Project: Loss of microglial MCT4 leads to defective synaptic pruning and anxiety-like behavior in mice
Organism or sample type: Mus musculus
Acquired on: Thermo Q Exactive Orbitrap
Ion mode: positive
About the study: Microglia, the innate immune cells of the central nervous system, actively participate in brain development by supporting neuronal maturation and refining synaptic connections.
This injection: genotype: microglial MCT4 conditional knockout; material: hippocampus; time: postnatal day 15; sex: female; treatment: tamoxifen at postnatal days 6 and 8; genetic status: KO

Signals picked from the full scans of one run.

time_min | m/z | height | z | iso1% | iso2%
1.10 | 111.023 | 6.6e4 | - | - | -
1.10 | 100.513 | 5.5e4 | - | - | -
1.10 | 100.014 | 3.5e4 | - | - | -
1.10 | 159.102 | 3.4e4 | - | - | -
1.10 | 130.492 | 3.3e4 | - | - | -
1.10 | 139.076 | 7.9e4 | - | - | -
1.10 | 169.998 | 2.9e4 | - | - | -
1.10 | 269.247 | 2.5e4 | - | - | -
1.11 | 111.522 | 1.3e5 | - | - | -
1.11 | 113.968 | 9.1e4 | - | - | -
1.11 | 113.007 | 5.2e4 | - | - | -
1.11 | 165.983 | 4.0e4 | - | - | -
1.11 | 83.038 | 3.7e4 | - | - | -
1.11 | 344.059 | 3.5e4 | - | - | -
1.11 | 100.039 | 3.3e4 | - | - | -
1.11 | 141.965 | 3.1e4 | - | - | -
1.12 | 112.520 | 4.4e4 | - | - | -
1.12 | 142.978 | 3.4e4 | - | - | -
1.13 | 122.097 | 4.8e4 | - | - | -
1.13 | 200.526 | 4.6e4 | - | - | -
1.13 | 192.539 | 4.1e4 | - | - | -
1.13 | 101.509 | 3.0e4 | - | - | -
1.13 | 232.928 | 2.7e4 | - | - | -
1.13 | 132.066 | 3.5e4 | - | - | -
1.14 | 154.996 | 1.6e5 | - | - | -
1.14 | 113.060 | 1.4e5 | - | - | -
1.14 | 187.127 | 4.5e4 | - | - | -
1.14 | 171.138 | 3.9e4 | - | - | -
1.14 | 185.154 | 3.8e4 | - | - | -
1.14 | 72.045 | 3.7e4 | - | - | -
1.14 | 106.029 | 3.4e4 | - | - | -
1.14 | 194.118 | 4.5e5 | - | - | -
1.14 | 90.008 | 1.9e5 | - | - | -
1.14 | 153.139 | 1.5e5 | - | - | -
1.14 | 81.070 | 7.8e4 | - | - | -
1.14 | 144.043 | 6.1e4 | - | - | -
1.14 | 94.546 | 5.6e4 | - | - | -
1.14 | 182.996 | 5.4e4 | - | - | -
1.14 | 154.486 | 5.4e4 | - | - | -
1.14 | 150.128 | 5.0e4 | - | - | -
1.14 | 183.138 | 4.9e4 | - | - | -
1.14 | 160.076 | 4.7e4 | - | - | -
1.14 | 181.084 | 4.6e4 | - | - | -
1.14 | 73.532 | 4.1e4 | - | - | -
1.14 | 119.037 | 3.7e4 | - | - | -
1.15 | 92.522 | 2.1e5 | - | - | -
1.15 | 111.541 | 1.8e5 | - | - | -
1.15 | 111.023 | 6.3e4 | - | - | -
1.15 | 113.036 | 5.8e4 | - | - | -
1.15 | 83.536 | 5.5e4 | - | - | -
1.15 | 83.517 | 5.5e4 | - | - | -
1.15 | 117.982 | 3.9e4 | - | - | -
1.15 | 110.027 | 2.6e4 | - | - | -
1.16 | 103.054 | 4.0e4 | - | - | -
1.16 | 266.011 | 3.5e4 | - | - | -
1.16 | 110.023 | 1.9e5 | - | - | -
1.16 | 130.534 | 9.8e4 | - | - | -
1.16 | 163.491 | 7.9e4 | - | - | -
1.16 | 149.060 | 4.2e4 | - | - | -
1.16 | 189.980 | 3.5e4 | - | - | -
1.16 | 154.942 | 2.9e4 | - | - | -
1.17 | 148.019 | 3.8e5 | - | - | -
1.17 | 131.534 | 6.9e4 | - | - | -
1.17 | 236.995 | 4.4e4 | - | - | -
1.17 | 219.988 | 3.6e4 | - | - | -
1.17 | 139.999 | 3.5e4 | - | - | -
1.17 | 209.154 | 3.2e4 | - | - | -
1.17 | 393.019 | 3.0e4 | - | - | -
1.17 | 69.070 | 2.6e4 | - | - | -
1.18 | 107.517 | 6.0e4 | - | - | -
1.18 | 123.041 | 2.0e5 | - | - | -
1.18 | 230.890 | 7.3e4 | - | - | -
1.18 | 91.505 | 4.4e4 | - | - | -
1.18 | 211.132 | 4.1e4 | - | - | -
1.18 | 118.065 | 4.1e4 | - | - | -
1.18 | 231.971 | 3.9e4 | - | - | -
1.18 | 199.001 | 3.8e4 | - | - | -
1.18 | 212.945 | 3.7e4 | - | - | -
1.18 | 164.067 | 3.4e4 | - | - | -
1.18 | 94.547 | 3.4e4 | - | - | -
1.18 | 194.022 | 3.3e4 | - | - | -
1.18 | 153.033 | 2.9e4 | - | - | -
1.19 | 130.008 | 5.4e5 | - | - | -
1.19 | 196.017 | 4.7e5 | - | - | -
1.19 | 208.040 | 3.0e5 | - | - | -
1.19 | 312.943 | 2.7e5 | - | - | -
1.19 | 224.012 | 2.7e5 | - | - | -
1.19 | 176.014 | 2.2e5 | - | - | -
1.19 | 220.935 | 2.1e5 | - | - | -
1.19 | 171.035 | 1.9e5 | - | - | -
1.19 | 151.036 | 1.9e5 | - | - | -
1.19 | 261.917 | 1.6e5 | - | - | -
1.19 | 367.150 | 1.6e5 | - | - | -
1.19 | 185.024 | 1.6e5 | - | - | -
1.19 | 109.524 | 1.4e5 | - | - | -
1.19 | 207.985 | 1.4e5 | - | - | -
1.19 | 164.930 | 1.4e5 | - | - | -
1.19 | 288.921 | 1.3e5 | - | - | -
1.19 | 247.943 | 1.2e5 | - | - | -
1.19 | 126.990 | 1.2e5 | - | - | -
1.19 | 98.509 | 1.1e5 | - | - | -
1.19 | 226.951 | 1.1e5 | - | - | -
1.19 | 198.001 | 9.7e4 | - | - | -
1.19 | 182.977 | 9.6e4 | - | - | -
1.19 | 145.035 | 7.9e4 | - | - | -
1.19 | 213.983 | 7.4e4 | - | - | -
1.19 | 180.045 | 7.3e4 | - | - | -
1.19 | 245.945 | 7.1e4 | - | - | -
1.19 | 417.847 | 7.0e4 | - | - | -
1.19 | 127.050 | 6.6e4 | - | - | -
1.19 | 339.861 | 6.2e4 | - | - | -
1.19 | 181.029 | 5.6e4 | - | - | -
1.19 | 296.971 | 5.6e4 | - | - | -
1.19 | 157.029 | 5.5e4 | - | - | -
1.19 | 135.992 | 5.4e4 | - | - | -
1.19 | 153.011 | 5.4e4 | - | - | -
1.19 | 327.881 | 5.2e4 | - | - | -
1.19 | 380.887 | 5.1e4 | - | - | -
1.19 | 130.492 | 5.1e4 | - | - | -
1.19 | 329.918 | 5.0e4 | - | - | -
1.19 | 147.990 | 5.0e4 | - | - | -
1.19 | 140.002 | 4.9e4 | - | - | -
1.19 | 212.001 | 4.4e4 | - | - | -
1.19 | 173.079 | 4.3e4 | - | - | -
1.19 | 107.529 | 4.2e4 | - | - | -
1.19 | 183.982 | 4.1e4 | - | - | -
1.19 | 115.968 | 4.1e4 | - | - | -
1.19 | 120.966 | 4.0e4 | - | - | -
1.19 | 288.891 | 3.8e4 | - | - | -
1.19 | 186.987 | 3.5e4 | - | - | -
1.19 | 391.284 | 3.4e4 | - | - | -
1.19 | 193.123 | 3.1e4 | - | - | -
1.19 | 280.962 | 3.1e4 | - | - | -
1.20 | 137.000 | 4.8e4 | - | - | -
1.20 | 167.982 | 4.5e4 | - | - | -
1.20 | 77.001 | 3.5e4 | - | - | -
1.20 | 173.030 | 3.4e4 | - | - | -
1.20 | 608.089 | 3.0e4 | - | - | -
1.20 | 123.965 | 3.0e4 | - | - | -
1.20 | 97.076 | 3.0e4 | - | - | -
1.21 | 242.873 | 4.6e4 | - | - | -
1.21 | 180.471 | 4.0e4 | - | - | -
1.21 | 150.014 | 2.6e4 | - | - | -
1.21 | 193.974 | 2.1e5 | - | - | -
1.21 | 199.030 | 1.5e5 | - | - | -
1.21 | 339.904 | 1.2e5 | - | - | -
1.21 | 103.032 | 9.9e4 | - | - | -
1.21 | 366.865 | 9.2e4 | - | - | -
1.21 | 217.105 | 6.2e4 | - | - | -
1.21 | 124.039 | 5.9e4 | - | - | -
1.21 | 174.999 | 5.5e4 | - | - | -
1.21 | 260.011 | 5.4e4 | - | - | -
1.21 | 188.458 | 5.3e4 | - | - | -
1.21 | 124.087 | 4.3e4 | - | - | -
1.21 | 125.082 | 3.9e4 | - | - | -
1.21 | 190.979 | 3.4e4 | - | - | -
1.21 | 204.919 | 3.4e4 | - | - | -
1.21 | 125.038 | 3.2e4 | - | - | -
1.21 | 87.055 | 3.2e4 | - | - | -
1.21 | 227.164 | 3.1e4 | - | - | -
1.21 | 264.990 | 3.0e4 | - | - | -
1.23 | 162.998 | 9.4e4 | - | - | -
1.23 | 111.024 | 6.3e4 | - | - | -
1.23 | 364.915 | 4.4e4 | - | - | -
1.23 | 100.014 | 4.2e4 | - | - | -
1.23 | 211.169 | 3.9e4 | - | - | -
1.23 | 187.133 | 3.1e4 | - | - | -
1.23 | 110.016 | 1.4e5 | - | - | -
1.23 | 102.031 | 6.4e4 | - | - | -
1.23 | 97.065 | 5.9e4 | - | - | -
1.23 | 111.081 | 3.5e4 | - | - | -
1.24 | 121.966 | 8.6e4 | - | - | -
1.24 | 210.933 | 6.6e4 | - | - | -
1.24 | 169.998 | 4.8e4 | - | - | -
1.24 | 299.913 | 4.0e4 | - | - | -
1.24 | 211.133 | 4.0e4 | - | - | -
1.24 | 428.028 | 4.0e4 | - | - | -
1.24 | 98.060 | 3.4e4 | - | - | -
1.24 | 82.019 | 3.2e4 | - | - | -
1.24 | 288.942 | 2.5e4 | - | - | -
1.25 | 227.983 | 1.5e5 | - | - | -
1.25 | 197.993 | 5.8e4 | - | - | -
1.25 | 231.084 | 5.0e4 | - | - | -
1.25 | 260.924 | 4.6e4 | - | - | -
1.25 | 197.154 | 3.8e4 | - | - | -
1.25 | 290.887 | 3.4e4 | - | - | -
1.25 | 197.118 | 3.3e4 | - | - | -
1.25 | 249.970 | 3.1e4 | - | - | -
1.25 | 100.112 | 2.8e4 | - | - | -
1.25 | 234.928 | 2.6e4 | - | - | -
1.25 | 126.956 | 5.6e4 | - | - | -
1.25 | 190.988 | 4.4e4 | - | - | -
1.25 | 269.921 | 4.2e4 | - | - | -
1.25 | 143.981 | 3.8e4 | - | - | -
1.25 | 110.027 | 3.5e4 | - | - | -
1.26 | 83.086 | 2.8e4 | - | - | -
1.26 | 122.060 | 2.7e4 | - | - | -
1.27 | 154.985 | 9.2e4 | - | - | -
1.27 | 303.059 | 3.9e4 | - | - | -
1.27 | 112.520 | 3.7e4 | - | - | -
